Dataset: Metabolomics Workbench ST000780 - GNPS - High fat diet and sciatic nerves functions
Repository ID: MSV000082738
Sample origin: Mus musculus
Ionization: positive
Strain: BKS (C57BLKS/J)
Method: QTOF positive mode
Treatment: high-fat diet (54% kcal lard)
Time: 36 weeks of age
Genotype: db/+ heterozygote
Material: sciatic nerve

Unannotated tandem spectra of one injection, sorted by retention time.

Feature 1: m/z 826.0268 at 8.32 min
{262.254, 13} {263.257, 8} {264.271, 3} {276.268, 2} {627.627, 12} {644.633, 6} {645.635, 41} {646.647, 3} {663.647, 5} {664.657, 4} {685.612, 3} {766.607, 2} {807.687, 100} {808.690, 3}

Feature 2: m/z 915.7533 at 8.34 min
{184.074, 6} {264.269, 6} {618.616, 3} {630.616, 23} {632.627, 4} {648.627, 32} {666.644, 3} {794.679, 4} {810.675, 100} {816.650, 12} {828.688, 26} {856.673, 3} {857.676, 54} {915.753, 68}

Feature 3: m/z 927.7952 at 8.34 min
{184.074, 6} {264.268, 5} {448.347, 2} {509.370, 4} {618.619, 2} {630.618, 21} {648.625, 27} {666.635, 2} {810.677, 86} {828.688, 19} {867.634, 5} {868.675, 4} {869.678, 100} {927.789, 73}

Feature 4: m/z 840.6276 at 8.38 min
{184.073, 2} {264.267, 8} {265.271, 6} {292.298, 3} {293.303, 3} {641.639, 3} {642.646, 10} {658.647, 4} {659.651, 10} {660.653, 32} {678.665, 4} {699.625, 3} {821.705, 3} {822.706, 100}

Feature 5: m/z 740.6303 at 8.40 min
{252.266, 3} {264.264, 4} {467.370, 100} {495.405, 7} {551.499, 43} {740.638, 97}

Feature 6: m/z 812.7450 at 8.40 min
{252.268, 7} {264.267, 25} {282.278, 9} {368.388, 6} {602.619, 13} {614.616, 43} {616.634, 15} {632.626, 82} {650.638, 17} {794.677, 100} {795.868, 7} {796.528, 10} {796.746, 9} {796.959, 7}

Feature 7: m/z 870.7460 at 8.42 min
{59.063, 5} {184.073, 3} {264.268, 5} {614.623, 4} {632.632, 16} {650.643, 2} {794.685, 38} {812.695, 11} {867.945, 2} {870.744, 100}

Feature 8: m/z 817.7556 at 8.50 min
{86.099, 3} {125.001, 7} {184.074, 100} {185.077, 43} {186.078, 19} {635.648, 3} {636.653, 3} {637.656, 7} {653.661, 3} {654.664, 5} {655.668, 11} {799.693, 14} {815.083, 11}

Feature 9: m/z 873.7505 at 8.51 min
{184.074, 57} {185.077, 14} {186.079, 9} {653.660, 2} {658.646, 2} {676.658, 36} {688.630, 10} {694.669, 78} {815.697, 100} {844.670, 3} {856.721, 60} {870.896, 3}

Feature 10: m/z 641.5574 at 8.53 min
{339.289, 31} {340.293, 34} {341.305, 30} {342.308, 35} {605.548, 3} {606.551, 100} {624.562, 8}

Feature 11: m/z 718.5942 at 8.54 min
{184.074, 6} {282.278, 22} {339.292, 14} {341.303, 4} {416.337, 4} {419.317, 5} {421.332, 29} {423.344, 5} {577.517, 32} {599.499, 26} {603.527, 19} {683.596, 6} {701.572, 11} {718.590, 100}

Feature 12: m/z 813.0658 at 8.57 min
{184.074, 3} {252.269, 2} {264.269, 31} {282.280, 3} {602.620, 2} {614.623, 16} {616.639, 2} {632.632, 47} {633.634, 3} {650.640, 6} {794.683, 100} {795.684, 8}

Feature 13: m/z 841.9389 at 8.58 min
{125.001, 2} {184.074, 100} {660.666, 3} {661.664, 20} {678.678, 4} {679.679, 32} {782.630, 2} {815.690, 3} {816.699, 4} {817.707, 4} {823.701, 6} {837.678, 6} {838.681, 6} {839.695, 7}

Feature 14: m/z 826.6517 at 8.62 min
{252.270, 3} {264.270, 18} {278.285, 7} {282.281, 5} {382.405, 2} {616.638, 5} {628.637, 27} {630.653, 6} {646.646, 68} {664.659, 12} {808.696, 100}

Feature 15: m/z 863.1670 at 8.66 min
{184.075, 3} {504.342, 7} {562.421, 3} {634.648, 3} {665.659, 18} {666.652, 4} {677.629, 5} {678.639, 3} {683.673, 32} {687.610, 5} {844.696, 4} {845.721, 27} {846.726, 3} {863.172, 100}

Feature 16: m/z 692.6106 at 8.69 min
{299.271, 3} {313.278, 3} {317.287, 10} {337.274, 15} {339.289, 7} {341.305, 51} {391.321, 46} {393.336, 6} {395.351, 14} {421.373, 3} {577.516, 58} {657.579, 98} {675.592, 34} {692.615, 100}

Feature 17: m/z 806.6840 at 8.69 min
{184.075, 10} {507.404, 45} {533.415, 59} {535.436, 3} {575.497, 2} {577.516, 24} {603.536, 3} {663.619, 4} {665.628, 5} {691.643, 6} {748.611, 4} {789.660, 10} {789.684, 4} {806.678, 100}

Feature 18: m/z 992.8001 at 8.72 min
{306.279, 27} {308.295, 52} {310.310, 7} {587.537, 24} {589.546, 6} {589.570, 9} {689.626, 4} {689.645, 8} {724.530, 9} {726.542, 8} {844.665, 8} {845.682, 26} {932.627, 5} {992.796, 100}

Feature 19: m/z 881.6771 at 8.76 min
{184.073, 28} {590.485, 5} {709.605, 7} {740.659, 19} {822.611, 4} {833.596, 10} {844.674, 26} {845.677, 14} {846.699, 9} {866.656, 28} {867.668, 13} {868.657, 7} {870.685, 100} {871.702, 8}

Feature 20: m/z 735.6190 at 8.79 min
{59.063, 18} {184.073, 100} {185.077, 17} {264.261, 3} {282.280, 20} {339.290, 23} {538.519, 3} {618.624, 12} {636.646, 3} {718.539, 18} {733.210, 6}

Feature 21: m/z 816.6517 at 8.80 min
{184.074, 41} {185.076, 9} {675.625, 100} {798.687, 4} {814.060, 3}

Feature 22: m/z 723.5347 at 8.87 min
{59.062, 4} {323.224, 24} {341.235, 4} {341.305, 2} {379.247, 4} {397.264, 2} {423.342, 3} {424.348, 3} {425.356, 2} {604.526, 6} {663.521, 33} {706.500, 5} {706.606, 2} {723.540, 100}

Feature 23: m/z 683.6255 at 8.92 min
{59.063, 25} {265.253, 2} {266.258, 2} {381.298, 2} {382.305, 3} {383.316, 37} {384.320, 43} {409.331, 51} {410.335, 71} {577.516, 14} {578.522, 100} {666.572, 2}

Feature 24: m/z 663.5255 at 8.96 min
{269.227, 1} {287.239, 1} {288.238, 1} {308.299, 1} {326.310, 1} {327.309, 2} {341.306, 5} {342.310, 5} {382.380, 1} {607.391, 1} {645.642, 2} {646.524, 1} {646.551, 3} {663.531, 100}

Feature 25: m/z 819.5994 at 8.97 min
{116.969, 3} {184.073, 100} {185.077, 22} {186.078, 8} {195.036, 77} {622.615, 5} {633.575, 3} {634.582, 21} {640.626, 4} {678.642, 7} {761.585, 23} {802.671, 3} {819.596, 20}

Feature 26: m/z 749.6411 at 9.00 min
{59.064, 36} {184.073, 94} {185.078, 16} {296.292, 10} {339.295, 22} {395.353, 35} {552.501, 14} {608.548, 31} {632.635, 47} {634.576, 100} {634.619, 7} {650.629, 10} {650.658, 22} {732.549, 16}

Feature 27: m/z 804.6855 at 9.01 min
{184.073, 16} {573.485, 4} {661.601, 1} {663.623, 4} {689.639, 46} {787.616, 1} {804.678, 100}

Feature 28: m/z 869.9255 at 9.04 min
{184.074, 100} {664.631, 5} {686.620, 6} {807.581, 6} {810.601, 7} {844.675, 35} {845.680, 12} {846.689, 6} {847.691, 13} {848.708, 9} {865.704, 10} {866.657, 32} {866.693, 16} {867.658, 8}

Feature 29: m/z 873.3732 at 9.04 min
{86.099, 3} {125.001, 8} {184.074, 100} {184.965, 4} {185.077, 19} {608.463, 3} {609.466, 3} {870.909, 12}

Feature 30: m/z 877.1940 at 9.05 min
{184.074, 100} {185.078, 35} {186.079, 30} {187.081, 8} {689.641, 7} {691.644, 27} {692.659, 10} {821.605, 7} {835.616, 6} {858.690, 45} {859.691, 39} {872.705, 50} {873.709, 71} {877.190, 28}
